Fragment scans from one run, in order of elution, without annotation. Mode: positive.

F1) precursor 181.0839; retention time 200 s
m/z (Th),height
181.082,1.00
177.979,0.05
159.966,0.27
155.104,0.13
113.956,0.21
97.966,0.21
84.962,0.13

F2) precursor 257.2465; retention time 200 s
m/z (Th),height
250.941,0.94
247.087,0.55
239.125,0.70
233.069,0.75
229.068,0.90
219.091,0.61
211.068,0.59
204.903,0.69
183.176,1.00
163.065,0.57
143.113,0.62
121.100,0.65
103.072,0.61
89.059,0.60

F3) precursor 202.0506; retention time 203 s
m/z (Th),height
202.047,1.00
196.912,0.14
183.167,0.30
178.104,0.26

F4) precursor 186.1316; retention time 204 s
m/z (Th),height
183.117,0.17
181.953,0.07
181.122,0.13
174.984,0.15
167.108,0.08
164.115,0.28
163.112,1.00
161.957,0.17
151.078,0.21
145.104,0.18
135.088,0.17
129.915,0.20
128.099,0.17
123.081,0.12
109.067,0.14
105.072,0.13
99.068,0.16

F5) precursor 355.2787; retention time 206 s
m/z (Th),height
355.282,1.00
353.204,0.16
353.176,0.19
315.155,0.13
312.187,0.14
286.150,0.14
285.148,0.08
247.087,0.18
239.058,0.21
196.105,0.22
195.113,0.07
195.092,0.12
185.082,0.25
165.028,0.28
139.109,0.22

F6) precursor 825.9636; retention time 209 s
m/z (Th),height
825.972,1.00
823.014,0.06
821.902,0.07
790.938,0.12
758.152,0.07
711.912,0.11
693.952,0.30
639.005,0.08
586.324,0.06
583.940,0.14
581.931,0.25
581.867,0.07
581.765,0.06
577.993,0.06
562.909,0.03
541.230,0.07
510.124,0.04
471.889,0.06
467.886,0.15
450.911,0.14
413.931,0.11
384.979,0.17
358.896,0.06
336.944,0.09
295.055,0.09
283.957,0.06
265.882,0.09
254.929,0.16
253.912,0.06
250.066,0.03
245.899,0.11
234.909,0.07
229.923,0.07
227.900,0.12
203.062,0.09
180.878,0.12

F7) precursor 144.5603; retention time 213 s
m/z (Th),height
128.966,0.15
122.019,1.00
108.853,0.09
107.047,0.18
105.028,0.23
93.022,0.18
84.964,0.19

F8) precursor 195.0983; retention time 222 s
m/z (Th),height
195.102,1.00
135.048,0.05

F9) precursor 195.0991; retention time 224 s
m/z (Th),height
195.097,1.00
189.041,0.05
184.839,0.07
170.976,0.06
149.012,0.07
148.840,0.08
133.090,0.08
121.068,0.08
95.088,0.07

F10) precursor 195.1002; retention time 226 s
m/z (Th),height
195.098,1.00
177.176,0.21
99.084,0.10

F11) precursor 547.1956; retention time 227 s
m/z (Th),height
339.105,0.05
338.109,0.30
337.105,1.00
337.029,0.05
233.081,0.22

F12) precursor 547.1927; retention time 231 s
m/z (Th),height
338.107,0.20
337.103,1.00
233.075,0.10

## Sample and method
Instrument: maXis
Sample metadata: run type: blank; method: reverse phase C18, positive ESI, maXis II
Study: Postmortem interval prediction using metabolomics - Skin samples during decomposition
